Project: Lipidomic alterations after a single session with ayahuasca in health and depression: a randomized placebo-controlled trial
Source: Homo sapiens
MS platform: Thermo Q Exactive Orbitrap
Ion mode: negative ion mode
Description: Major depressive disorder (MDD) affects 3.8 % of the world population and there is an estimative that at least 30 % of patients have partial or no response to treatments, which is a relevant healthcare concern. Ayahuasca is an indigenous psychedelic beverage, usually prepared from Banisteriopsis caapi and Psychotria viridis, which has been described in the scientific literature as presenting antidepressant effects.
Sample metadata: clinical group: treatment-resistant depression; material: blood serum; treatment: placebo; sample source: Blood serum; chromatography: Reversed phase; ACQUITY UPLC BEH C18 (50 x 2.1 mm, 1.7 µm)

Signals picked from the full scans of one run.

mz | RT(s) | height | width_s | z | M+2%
146.9828 | 58 | 9.8e4 | 10 | - | -
163.0612 | 58 | 9.1e4 | 6 | - | -
155.1077 | 58 | 7.8e4 | 91 | - | -
124.0074 | 59 | 2.4e5 | 4 | - | -
262.9895 | 59 | 9.6e4 | 7 | - | -
284.9906 | 59 | 7.8e4 | 19 | - | -
219.0072 | 59 | 7.4e4 | 20 | - | -
141.0611 | 60 | 2.4e5 | 7 | - | -
125.9000 | 60 | 1.1e5 | 9 | - | -
225.1131 | 60 | 7.1e4 | 8 | - | -
364.9512 | 60 | 6.6e4 | 5 | - | -
362.9816 | 60 | 6.2e4 | 10 | - | -
373.0103 | 60 | 1.0e5 | 16 | - | -
263.0125 | 60 | 9.6e4 | 24 | - | -
213.0557 | 60 | 6.6e4 | 9 | - | -
173.0455 | 60 | 6.4e4 | 6 | - | -
169.1235 | 60 | 6.0e4 | 13 | - | -
175.9542 | 60 | 5.7e4 | 34 | - | -
537.3469 | 61 | 1.4e5 | 5 | - | -
443.2606 | 61 | 1.3e5 | 3 | - | -
425.0533 | 61 | 8.2e4 | 15 | - | -
136.0166 | 61 | 7.1e4 | 22 | - | -
543.2839 | 61 | 7.0e4 | 8 | - | -
433.2077 | 61 | 6.4e4 | 10 | - | -
333.1554 | 61 | 5.8e4 | 13 | - | -
144.0276 | 62 | 1.7e5 | 4 | - | -
146.9598 | 62 | 1.3e5 | 34 | - | -
421.1871 | 62 | 1.2e5 | 4 | - | -
182.9886 | 62 | 9.7e4 | 7 | - | -
375.1810 | 62 | 8.9e4 | 4 | - | -
382.9152 | 62 | 6.3e4 | 18 | - | -
194.9399 | 63 | 1.6e5 | 41 | - | -
172.9501 | 63 | 9.0e4 | 34 | - | -
357.1555 | 63 | 8.8e4 | 10 | - | -
277.1081 | 63 | 8.0e4 | 4 | - | -
331.1762 | 63 | 6.7e4 | 21 | - | -
251.1482 | 63 | 7.0e4 | 116 | - | -
154.9951 | 63 | 6.3e4 | 72 | - | -
297.1343 | 64 | 2.0e5 | 6 | - | -
514.3245 | 64 | 7.8e4 | 3 | - | -
172.9654 | 64 | 7.7e4 | 3 | - | -
337.9651 | 64 | 6.4e4 | 57 | - | -
327.2541 | 64 | 5.8e4 | 7 | - | -
144.0276 | 65 | 2.0e5 | 4 | - | -
112.0516 | 65 | 9.2e4 | 4 | - | -
516.8096 | 65 | 6.8e4 | 3 | - | -
146.9181 | 65 | 6.5e4 | 18 | - | -
203.0827 | 66 | 3.4e5 | 8 | 1 | -
793.3808 | 67 | 1.7e5 | 5 | 1 | -
158.0610 | 67 | 1.0e5 | 5 | - | -
285.0859 | 67 | 8.9e4 | 4 | - | -
294.9425 | 67 | 5.8e4 | 20 | - | -
456.8431 | 68 | 7.6e4 | 23 | - | -
176.9836 | 69 | 6.7e4 | 8 | - | -
230.9168 | 69 | 6.0e4 | 7 | - | -
275.9711 | 69 | 5.9e4 | 14 | - | -
141.0626 | 69 | 1.8e5 | 9 | - | -
398.9274 | 69 | 7.9e4 | 18 | - | -
240.0589 | 69 | 7.0e4 | 10 | - | -
290.8835 | 69 | 6.2e4 | 13 | - | -
144.0277 | 70 | 1.8e5 | 41 | - | -
212.0905 | 70 | 1.7e5 | 9 | - | -
246.0746 | 70 | 7.6e4 | 6 | - | -
172.1061 | 70 | 6.7e4 | 109 | - | -
334.9928 | 71 | 8.3e4 | 30 | - | -
170.0434 | 71 | 7.2e4 | 7 | - | -
357.1918 | 71 | 6.8e4 | 53 | - | -
212.8348 | 71 | 6.2e4 | 5 | - | -
141.0009 | 71 | 5.6e4 | 15 | - | -
116.0717 | 72 | 1.9e5 | 10 | - | -
196.0591 | 72 | 8.2e4 | 4 | - | -
198.0748 | 72 | 7.3e4 | 7 | - | -
174.9469 | 72 | 5.7e4 | 7 | - | -
389.1818 | 72 | 5.7e4 | 5 | - | -
114.0561 | 72 | 1.8e5 | 5 | - | -
219.1059 | 73 | 1.5e5 | 5 | - | -
127.0513 | 73 | 6.6e4 | 10 | - | -
350.8500 | 73 | 5.8e4 | 15 | - | -
125.9001 | 74 | 1.2e5 | 12 | - | -
147.0131 | 74 | 6.2e4 | 43 | - | -
230.0393 | 74 | 1.3e5 | 10 | - | -
445.1867 | 74 | 1.2e5 | 5 | - | -
227.0649 | 74 | 1.1e5 | 7 | - | -
722.3184 | 74 | 9.0e4 | 3 | - | -
494.8278 | 74 | 7.5e4 | 27 | - | -
146.9608 | 75 | 9.6e4 | 6 | - | -
235.9208 | 75 | 7.0e4 | 14 | - | -
719.3442 | 76 | 1.2e5 | 4 | - | -
336.8937 | 76 | 6.5e4 | 15 | - | -
163.0764 | 76 | 5.7e4 | 13 | - | -
140.9730 | 77 | 1.8e5 | 9 | - | -
125.8996 | 77 | 8.9e4 | 10 | - | -
255.1239 | 77 | 7.0e4 | 110 | - | -
382.9414 | 77 | 6.4e4 | 13 | - | -
141.0631 | 77 | 1.2e5 | 4 | - | -
165.0191 | 77 | 6.5e4 | 9 | - | -
406.9361 | 77 | 6.4e4 | 29 | - | -
758.0467 | 79 | 8.2e4 | 4 | - | -
293.9455 | 80 | 8.1e4 | 23 | - | -
470.2788 | 80 | 7.5e4 | 5 | - | -
294.1792 | 80 | 6.0e4 | 19 | - | -
352.9380 | 82 | 1.3e5 | 16 | - | -
401.2179 | 83 | 8.0e4 | 99 | - | -
490.8279 | 83 | 7.2e4 | 13 | - | -
320.9969 | 83 | 2.6e5 | 17 | - | -
330.9016 | 83 | 2.1e5 | 19 | - | -
430.8609 | 83 | 1.4e5 | 17 | - | -
162.9398 | 83 | 1.1e5 | 10 | - | -
408.8791 | 83 | 8.8e4 | 21 | - | -
374.9198 | 83 | 8.2e4 | 34 | - | -
412.9049 | 84 | 1.8e5 | 16 | - | -
141.0264 | 84 | 8.4e4 | 26 | - | -
494.9076 | 84 | 8.2e4 | 15 | - | -
238.9940 | 85 | 1.9e5 | 16 | - | -
403.0002 | 85 | 1.2e5 | 10 | - | -
434.8862 | 85 | 9.8e4 | 20 | - | -
141.0112 | 86 | 3.4e5 | 24 | - | -
270.9350 | 86 | 1.8e5 | 19 | - | -
140.9718 | 86 | 1.8e5 | 7 | - | -
142.9751 | 86 | 1.5e5 | 12 | - | -
537.3467 | 86 | 7.3e4 | 24 | - | -
434.9409 | 86 | 8.1e4 | 24 | - | -
167.0713 | 86 | 6.1e4 | 10 | - | -
155.0083 | 86 | 5.7e4 | 6 | - | -
225.1498 | 87 | 6.1e4 | 4 | - | -
141.0635 | 88 | 7.6e4 | 6 | - | -
301.1656 | 88 | 5.9e4 | 24 | - | -
257.0518 | 88 | 5.8e4 | 16 | - | -
141.0284 | 88 | 6.1e4 | 18 | - | -
141.0123 | 89 | 3.0e5 | 10 | - | -
146.9707 | 89 | 1.2e5 | 65 | - | -
197.1183 | 89 | 6.5e4 | 57 | - | -
387.2024 | 89 | 5.8e4 | 7 | - | -
146.9608 | 90 | 1.1e5 | 7 | - | -
259.1551 | 90 | 5.9e4 | 10 | - | -
168.9993 | 90 | 5.7e4 | 5 | - | -
283.1915 | 91 | 6.2e4 | 30 | - | -
290.8834 | 91 | 6.0e4 | 14 | - | -
448.1740 | 92 | 3.7e5 | 5 | 1 | -
445.1993 | 92 | 2.4e5 | 5 | - | -
116.0798 | 92 | 6.8e4 | 56 | - | -
136.0166 | 92 | 6.6e4 | 47 | - | -
421.1554 | 93 | 2.0e5 | 4 | - | -
423.1521 | 93 | 8.8e4 | 4 | - | -
259.1187 | 93 | 6.8e4 | 25 | - | -
199.0527 | 93 | 5.9e4 | 10 | - | -
327.2540 | 93 | 5.8e4 | 30 | - | -
287.0445 | 93 | 5.7e4 | 16 | - | -
500.9161 | 94 | 6.6e4 | 13 | - | -
319.0337 | 94 | 5.9e4 | 16 | - | -
241.0567 | 94 | 5.7e4 | 9 | - | -
227.0924 | 94 | 5.6e4 | 33 | - | -
293.1247 | 94 | 1.6e5 | 5 | - | -
125.9002 | 94 | 8.5e4 | 24 | - | -
361.1867 | 94 | 7.0e4 | 24 | - | -
442.2652 | 96 | 6.6e4 | 25 | - | -
285.2072 | 96 | 5.7e4 | 49 | - | -
225.1859 | 97 | 8.3e4 | 8 | - | -
146.9183 | 97 | 6.2e4 | 39 | - | -
140.9726 | 98 | 1.6e5 | 15 | - | -
146.9610 | 98 | 8.9e4 | 8 | - | -
239.0957 | 98 | 7.3e4 | 24 | - | -
235.9209 | 98 | 6.5e4 | 30 | - | -
470.8277 | 98 | 5.7e4 | 27 | - | -
146.9599 | 99 | 1.1e5 | 28 | - | -
436.8581 | 99 | 7.5e4 | 25 | - | -
303.1449 | 99 | 6.4e4 | 27 | - | -
117.0193 | 100 | 5.9e4 | 36 | - | -
385.9704 | 100 | 1.2e5 | 22 | - | -
254.9495 | 100 | 6.1e4 | 27 | - | -
131.0350 | 100 | 5.7e4 | 20 | - | -
172.9500 | 101 | 8.8e4 | 51 | - | -
183.0047 | 101 | 8.7e4 | 36 | - | -
253.1444 | 101 | 6.7e4 | 31 | - | -
403.1970 | 103 | 6.6e4 | 40 | - | -
329.9586 | 103 | 6.5e4 | 10 | - | -
442.8666 | 103 | 7.9e4 | 26 | - | -
141.0113 | 104 | 3.0e5 | 11 | - | -
130.9922 | 104 | 8.0e4 | 45 | - | -
172.9516 | 104 | 6.7e4 | 7 | - | -
290.9057 | 104 | 5.8e4 | 22 | - | -
139.0231 | 105 | 8.1e4 | 102 | - | -
289.9085 | 105 | 7.8e4 | 28 | - | -
452.2941 | 105 | 5.6e4 | 11 | - | -
546.2590 | 106 | 1.2e5 | 44 | - | -
424.8560 | 106 | 7.7e4 | 10 | - | -
274.8792 | 106 | 7.6e4 | 33 | - | -
469.2839 | 106 | 2.9e5 | 53 | - | -
365.8886 | 106 | 7.7e4 | 17 | - | -
373.8975 | 107 | 1.3e5 | 26 | - | -
172.9658 | 107 | 9.0e4 | 9 | - | -
270.8986 | 107 | 8.9e4 | 32 | - | -
364.9284 | 107 | 6.1e4 | 29 | - | -
469.8853 | 109 | 1.2e5 | 23 | - | -
334.8965 | 109 | 1.5e5 | 25 | - | -
433.9551 | 109 | 1.1e5 | 50 | - | -
336.8937 | 109 | 7.6e4 | 22 | - | -
137.0608 | 109 | 5.7e4 | 4 | - | -
165.0192 | 109 | 5.7e4 | 16 | - | -
209.9342 | 110 | 1.4e5 | 12 | - | -
